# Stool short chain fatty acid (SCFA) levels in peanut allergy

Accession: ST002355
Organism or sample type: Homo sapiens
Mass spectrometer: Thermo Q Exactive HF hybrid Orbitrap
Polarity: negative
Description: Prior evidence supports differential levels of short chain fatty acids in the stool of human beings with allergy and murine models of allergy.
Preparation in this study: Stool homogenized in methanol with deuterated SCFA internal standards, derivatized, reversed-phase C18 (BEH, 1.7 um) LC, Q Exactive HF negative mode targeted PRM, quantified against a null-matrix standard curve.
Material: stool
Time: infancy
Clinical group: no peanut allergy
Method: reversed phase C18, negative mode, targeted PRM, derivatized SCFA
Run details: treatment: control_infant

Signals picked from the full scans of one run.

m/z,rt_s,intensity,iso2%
429.860,535,9.5e3,-
342.825,535,6.3e3,-
255.922,536,9.3e3,-
194.988,536,7.6e3,-
481.049,536,7.4e3,-
242.876,536,5.9e3,-
402.119,536,1.6e4,-
200.998,536,1.3e4,-
339.912,536,8.2e3,-
173.118,536,6.5e3,-
483.047,536,5.0e3,-
498.013,536,1.1e4,-
337.890,537,1.3e4,-
159.102,537,9.3e3,-
377.219,537,6.3e3,-
168.923,537,5.8e3,-
261.920,537,5.6e3,-
164.999,537,4.9e3,-
443.097,537,1.8e4,-
197.923,537,7.6e3,-
401.883,537,5.1e3,-
182.921,537,1.5e4,-
216.132,537,1.5e4,-
492.806,537,5.7e3,-
324.943,537,5.7e3,-
218.970,537,5.0e3,-
283.947,537,6.3e3,-
210.929,537,5.4e3,-
171.019,537,5.3e3,-
460.858,538,5.1e3,-
237.111,538,2.2e4,-
456.862,538,7.0e3,-
290.874,538,6.4e3,-
489.872,538,6.4e3,-
305.099,538,6.3e3,-
321.192,538,4.9e3,-
156.987,539,5.5e3,-
288.915,539,5.2e3,-
272.955,539,4.9e3,-
266.115,539,2.8e4,-
294.886,539,1.0e4,-
207.984,539,5.5e3,-
361.873,539,2.0e4,-
189.921,539,1.5e4,-
239.935,539,4.8e3,-
174.996,539,2.2e4,-
181.016,539,1.0e4,-
344.145,539,7.9e3,-
243.011,539,5.7e3,-
256.921,539,5.6e3,-
301.031,539,4.8e3,-
235.990,540,1.4e4,-
399.107,540,8.1e3,-
174.926,540,7.5e3,-
168.920,540,5.4e3,-
164.999,540,5.2e3,-
377.844,540,6.7e3,-
416.848,540,5.9e3,-
196.025,540,5.3e3,-
363.876,540,4.9e3,-
367.159,540,2.0e4,-
339.911,540,8.2e3,-
308.907,540,5.5e3,-
340.155,540,4.8e3,-
190.947,541,9.5e3,-
431.133,541,5.8e3,-
216.937,541,5.2e3,-
255.822,541,5.0e3,-
487.238,541,6.9e3,-
288.103,541,4.9e3,-
205.839,542,2.0e4,-
214.019,542,1.8e4,-
235.995,542,8.2e3,-
227.093,542,6.2e3,-
267.887,543,6.0e3,-
208.073,543,5.5e3,-
453.927,543,5.2e3,-
482.878,543,5.2e3,-
489.830,543,5.1e3,-
181.937,543,5.0e3,-
215.010,543,2.5e4,-
271.921,543,2.2e4,-
174.914,543,2.2e4,-
344.980,543,2.0e4,-
235.861,543,1.4e4,-
219.950,543,1.2e4,-
309.857,543,1.1e4,-
207.878,543,5.9e3,-
297.993,543,9.2e3,-
366.888,543,5.9e3,-
199.002,544,5.3e3,-
493.225,544,9.1e3,-
189.053,544,5.4e3,-
190.888,544,5.1e3,-
330.900,545,1.6e4,-
409.065,545,1.2e4,-
320.904,545,1.1e4,-
182.921,545,1.1e4,-
324.859,545,6.9e3,-
300.920,545,6.3e3,-
